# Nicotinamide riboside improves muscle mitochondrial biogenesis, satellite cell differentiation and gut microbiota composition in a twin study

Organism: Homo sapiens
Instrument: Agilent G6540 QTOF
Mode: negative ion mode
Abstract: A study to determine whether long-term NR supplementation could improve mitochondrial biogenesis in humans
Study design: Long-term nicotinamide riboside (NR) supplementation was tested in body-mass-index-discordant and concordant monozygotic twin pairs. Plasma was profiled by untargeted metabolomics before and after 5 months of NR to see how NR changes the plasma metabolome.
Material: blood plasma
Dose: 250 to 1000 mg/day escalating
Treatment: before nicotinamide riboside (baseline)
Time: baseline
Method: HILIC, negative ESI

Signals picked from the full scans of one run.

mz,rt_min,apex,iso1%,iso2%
350.990,1.97,1.7e3,-,-
263.104,1.98,8.3e3,17,-
476.278,1.98,8.2e3,20,-
377.096,1.98,2.2e3,-,-
376.990,1.98,1.7e3,-,-
390.997,2.00,2.0e3,-,-
181.037,2.02,2.6e3,-,-
452.279,2.02,2.4e3,-,-
498.995,2.04,1.8e3,-,-
318.988,2.07,2.0e3,-,-
182.032,2.12,4.3e3,-,-
390.992,2.13,1.6e3,-,-
500.996,2.17,1.7e3,-,-
430.997,2.21,1.6e3,-,-
967.004,2.28,2.0e3,-,-
183.016,2.37,2.4e3,-,-
396.992,2.48,1.8e3,-,-
318.987,2.50,1.9e3,-,-
374.990,2.50,1.8e3,-,-
432.997,2.50,1.7e3,-,-
354.989,2.50,1.6e3,-,-
209.067,2.51,2.1e4,7,-
199.038,2.51,7.2e3,-,-
244.988,2.51,2.0e3,-,-
226.994,2.51,1.7e3,-,-
394.988,2.51,1.6e3,-,-
201.035,2.52,2.2e3,-,-
356.995,2.52,2.1e3,-,-
268.987,2.52,2.0e3,-,-
340.999,2.52,1.6e3,-,-
344.985,2.54,1.8e3,-,-
350.993,2.54,1.8e3,-,-
228.038,2.61,4.6e3,-,-
336.990,2.62,1.8e3,-,-
342.030,2.63,2.1e3,-,-
374.990,2.64,1.9e3,-,-
294.985,2.68,1.6e3,-,-
314.989,2.75,1.7e3,-,-
376.990,2.79,2.1e3,-,-
416.996,2.81,1.7e3,-,-
516.995,2.86,1.6e3,-,-
268.985,2.95,1.7e3,-,-
294.987,2.95,1.6e3,-,-
356.995,3.02,1.8e3,-,-
326.991,3.09,1.8e3,-,-
466.998,3.09,1.7e3,-,-
196.947,3.15,1.6e3,-,-
548.766,3.17,4.0e3,-,-
632.727,3.17,3.2e3,-,-
716.688,3.17,2.9e3,-,-
800.650,3.17,2.9e3,-,-
802.650,3.17,2.3e3,-,-
884.611,3.18,2.7e3,30,81
968.574,3.18,2.3e3,38,83
1052.533,3.18,1.7e3,55,96
718.687,3.19,1.8e3,-,-
296.883,3.21,7.4e3,-,-
464.806,3.21,2.9e3,-,-
550.765,3.21,1.7e3,-,-
128.960,3.22,4.6e4,3,8
380.844,3.22,4.4e3,-,-
212.921,3.22,3.9e3,-,-
298.880,3.23,1.9e3,-,-
118.931,3.25,3.9e3,-,-
112.986,3.26,1.0e4,-,-
1004.083,3.28,1.6e3,-,-
108.902,3.37,8.2e3,-,-
283.081,3.37,2.1e3,-,-
579.000,3.37,1.6e3,-,-
110.899,3.38,8.2e3,-,-
955.974,3.38,2.3e3,36,34
440.995,3.38,1.8e3,-,-
112.896,3.38,1.7e3,-,-
358.995,3.39,2.0e3,-,-
1004.080,3.39,2.0e3,-,-
408.993,3.39,1.8e3,-,-
500.997,3.39,1.8e3,-,-
1002.081,3.39,1.8e3,-,-
416.997,3.39,1.7e3,-,-
384.994,3.39,1.7e3,-,-
94.925,3.40,2.7e3,-,-
258.765,3.40,2.2e3,-,-
134.865,3.40,2.1e3,-,-
132.868,3.40,1.9e3,-,-
218.989,3.40,1.7e3,-,-
302.991,3.40,1.7e3,-,-
569.000,3.40,1.7e3,-,-
268.989,3.41,2.0e3,-,-
332.697,3.41,1.9e3,-,-
396.998,3.41,1.8e3,-,-
314.991,3.41,1.7e3,-,-
244.988,3.41,1.7e3,-,-
522.997,3.41,1.7e3,-,-
540.995,3.41,1.7e3,-,-
549.001,3.41,1.7e3,-,-
450.996,3.41,1.7e3,-,-
565.001,3.41,1.6e3,-,-
504.998,3.41,1.6e3,-,-
488.994,3.42,2.0e3,-,-
334.695,3.42,1.8e3,-,-
